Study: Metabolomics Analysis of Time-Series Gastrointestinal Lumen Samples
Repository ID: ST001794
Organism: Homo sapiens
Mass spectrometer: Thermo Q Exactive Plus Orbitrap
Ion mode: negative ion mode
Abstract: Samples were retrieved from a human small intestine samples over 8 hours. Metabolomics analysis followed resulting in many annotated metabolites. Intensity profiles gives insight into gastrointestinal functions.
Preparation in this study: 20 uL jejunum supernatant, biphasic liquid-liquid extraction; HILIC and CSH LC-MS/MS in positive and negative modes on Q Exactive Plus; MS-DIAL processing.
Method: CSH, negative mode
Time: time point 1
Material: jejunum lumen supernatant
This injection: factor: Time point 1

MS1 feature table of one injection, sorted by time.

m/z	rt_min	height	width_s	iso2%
366.9924	4.37	5.8e4	7	-
288.9076	4.38	3.0e5	31	-
118.0282	4.38	1.6e5	9	-
753.5392	4.38	1.4e5	3	-
470.2670	4.38	5.8e4	7	-
400.8699	4.38	5.6e4	4	-
268.9001	4.39	1.1e5	4	-
396.9291	4.39	1.4e5	4	-
523.1963	4.39	6.0e4	4	-
159.9740	4.40	2.5e5	12	-
305.0220	4.40	1.3e5	11	-
287.9103	4.40	1.1e5	5	-
465.3250	4.40	5.6e4	14	-
297.9963	4.40	1.7e5	5	-
156.9959	4.40	9.8e4	2	-
215.0808	4.41	1.0e5	5	-
292.9448	4.42	1.3e5	3	-
339.3255	4.42	3.4e5	3	-
269.2477	4.42	6.1e4	3	-
129.0905	4.42	6.1e4	9	-
463.3420	4.43	4.1e5	3	-
477.3569	4.43	3.2e5	3	-
418.9114	4.43	1.3e5	4	-
201.0242	4.43	1.0e5	3	-
213.0889	4.44	1.8e5	5	-
284.9893	4.45	1.0e5	7	-
382.3758	4.45	9.8e4	2	-
393.2832	4.45	1.4e5	4	-
334.1056	4.45	5.8e4	8	-
213.0219	4.46	1.3e5	2	-
135.0342	4.48	2.4e5	14	-
215.0808	4.48	5.5e4	6	-
211.2262	4.48	2.4e5	2	-
212.0958	4.49	3.0e5	22	-
400.8702	4.49	5.7e4	6	-
212.0481	4.50	1.7e5	4	-
212.1026	4.50	1.7e5	6	-
171.1013	4.50	1.4e5	1	-
409.2431	4.50	6.0e4	7	-
214.0119	4.50	5.5e4	21	-
240.9445	4.51	1.1e5	19	-
396.9292	4.52	1.3e5	3	-
648.3687	4.52	6.2e4	7	-
139.0054	4.53	2.9e5	5	-
215.0807	4.53	8.1e4	3	-
358.9937	4.54	1.4e5	3	-
364.8881	4.54	9.0e4	3	-
373.0089	4.54	1.3e5	6	-
213.0146	4.54	7.7e4	11	-
242.9845	4.54	6.1e4	18	-
336.9088	4.55	1.2e5	2	-
211.0660	4.55	5.9e4	5	-
227.2006	4.56	9.8e4	4	-
299.9933	4.56	1.1e5	5	-
215.0811	4.57	9.0e4	2	-
269.2477	4.57	6.1e4	19	-
297.9965	4.57	1.7e5	2	-
393.2831	4.57	1.4e5	2	-
298.1291	4.57	1.5e5	1	-
465.3234	4.57	1.1e5	1	-
387.0249	4.57	5.5e4	8	-
344.9291	4.58	1.6e5	3	-
196.0236	4.58	6.1e4	15	-
236.9702	4.58	6.0e4	2	-
440.9474	4.60	6.1e4	8	-
213.1357	4.62	1.5e5	2	-
146.9643	4.62	9.7e4	7	-
212.0399	4.64	1.0e5	3	-
212.1025	4.64	9.9e4	2	-
116.0238	4.64	9.7e4	7	-
139.0054	4.65	3.3e5	7	-
316.1030	4.65	1.0e5	13	-
246.9799	4.65	6.0e4	4	-
433.3338	4.66	1.9e5	4	-
370.8670	4.66	1.6e5	2	-
137.0256	4.67	1.1e5	2	-
426.9316	4.67	1.1e5	2	-
213.1334	4.67	1.6e5	7	-
325.1832	4.68	1.5e5	4	-
215.0809	4.68	1.1e5	10	-
138.0181	4.68	1.0e5	7	-
775.5954	4.69	1.4e5	3	-
214.1266	4.69	5.8e4	12	-
393.2940	4.69	1.4e5	6	-
299.0050	4.69	1.0e5	6	-
212.0992	4.70	2.4e5	4	-
213.1316	4.70	1.2e5	2	-
114.9346	4.71	1.0e5	6	-
129.0905	4.71	6.0e4	9	-
394.2613	4.72	1.0e5	4	-
264.0154	4.72	5.9e4	4	-
139.0054	4.72	3.7e5	4	-
846.6309	4.72	1.5e5	3	-
240.9444	4.72	1.1e5	5	-
276.9419	4.72	9.2e4	7	-
242.9846	4.72	5.6e4	4	-
215.0668	4.73	8.2e4	3	-
116.9269	4.73	1.4e5	1	-
146.9643	4.74	1.0e5	4	-
447.2169	4.74	1.2e5	3	-
212.9264	4.75	4.0e5	9	-
211.2261	4.75	3.2e5	3	-
135.0342	4.75	2.5e5	14	-
507.3735	4.76	1.6e5	4	-
118.9679	4.76	1.1e5	3	-
409.2434	4.76	9.4e4	13	-
445.2199	4.78	2.4e5	31	-
215.0805	4.78	6.3e4	4	-
353.3411	4.79	1.0e5	3	-
299.9932	4.79	6.0e4	11	-
400.8697	4.79	5.6e4	4	-
761.5802	4.81	1.1e5	2	-
330.9988	4.81	9.4e4	10	-
215.0806	4.82	6.8e4	6	-
135.0342	4.83	2.4e5	4	-
156.9795	4.83	1.0e5	3	-
212.0959	4.84	2.0e5	4	-
242.9844	4.84	5.8e4	7	-
137.0257	4.85	1.6e5	2	-
370.2425	4.85	1.3e5	3	-
276.9907	4.85	1.2e5	6	-
344.9780	4.85	5.5e4	10	-
358.1500	4.86	4.6e5	5	-
378.2748	4.86	4.1e5	5	-
464.3287	4.86	4.1e5	4	-
419.3185	4.86	2.7e5	5	-
533.4198	4.86	1.7e5	2	-
439.2820	4.86	1.4e5	7	-
449.3111	4.86	4.5e5	4	-
433.3338	4.86	3.7e5	5	-
393.2832	4.86	2.3e5	6	-
341.2686	4.86	6.4e4	2	-
396.9293	4.87	1.5e5	13	-
209.0033	4.87	1.3e5	5	-
240.9445	4.87	1.2e5	3	-
404.8957	4.87	1.1e5	4	-
465.3237	4.87	6.0e4	2	-
405.3030	4.87	6.0e4	3	-
223.0189	4.88	2.3e5	9	-
230.0478	4.88	2.1e5	4	-
226.0897	4.88	1.2e5	4	-
300.9111	4.88	1.1e5	4	-
298.1289	4.88	2.3e5	4	-
344.1343	4.88	2.1e5	4	-
445.3521	4.88	2.1e5	4	-
358.9938	4.88	1.5e5	2	-
269.0877	4.88	6.2e4	5	-
316.1029	4.89	1.4e5	3	-
471.3827	4.89	6.8e4	2	-
434.3371	4.89	6.2e4	4	-
493.3573	4.89	1.7e5	4	-
116.9269	4.89	1.4e5	2	-
121.0278	4.89	1.3e5	2	-
379.2668	4.89	1.1e5	3	-
325.1832	4.90	1.9e5	7	-
269.2477	4.90	5.8e4	3	-
358.9452	4.90	5.5e4	1	-
220.0189	4.90	1.8e5	8	-
202.9861	4.91	1.7e5	12	-
215.0805	4.91	5.7e4	5	-
139.0054	4.92	2.7e5	4	-
135.0340	4.92	2.0e5	4	-
233.9230	4.93	1.7e5	5	-
418.9115	4.93	1.1e5	3	-
212.0516	4.93	2.7e5	16	-
288.9078	4.93	2.7e5	11	-
336.9629	4.93	1.0e5	8	-
138.0180	4.93	6.1e4	2	-
464.9159	4.94	1.1e5	2	-
211.2259	4.94	2.7e5	9	-
226.0534	4.94	5.9e4	8	-
118.9679	4.94	5.7e4	5	-
196.0237	4.95	1.1e5	8	-
129.0905	4.96	1.1e5	2	-
387.0248	4.96	1.0e5	3	-
393.2943	4.97	1.3e5	4	-
242.9844	4.97	1.1e5	4	-
915.5966	4.97	1.0e5	3	-
215.0810	4.97	1.0e5	4	-
440.9474	4.97	6.0e4	5	-
382.9137	4.98	1.8e5	1	-
639.4283	4.98	1.6e5	3	-
447.2170	4.98	1.2e5	5	-
227.2006	4.98	1.1e5	22	-
146.0232	4.98	1.0e5	3	-
358.9450	4.99	1.4e5	6	-
409.2433	4.99	5.8e4	7	-
471.3828	4.99	5.5e4	4	-
215.0811	4.99	1.1e5	1	-
218.0053	4.99	9.9e4	8	-
156.9418	5.00	2.2e5	6	-
121.0279	5.00	1.2e5	4	-
292.9449	5.00	1.1e5	1	-
387.0247	5.01	1.1e5	2	-
305.0222	5.02	1.3e5	8	-
115.9191	5.02	9.0e4	2	-
486.8987	5.02	1.2e5	4	-
146.9643	5.02	6.0e4	2	-
364.8880	5.02	5.6e4	7	-
209.9336	5.03	1.1e5	4	-
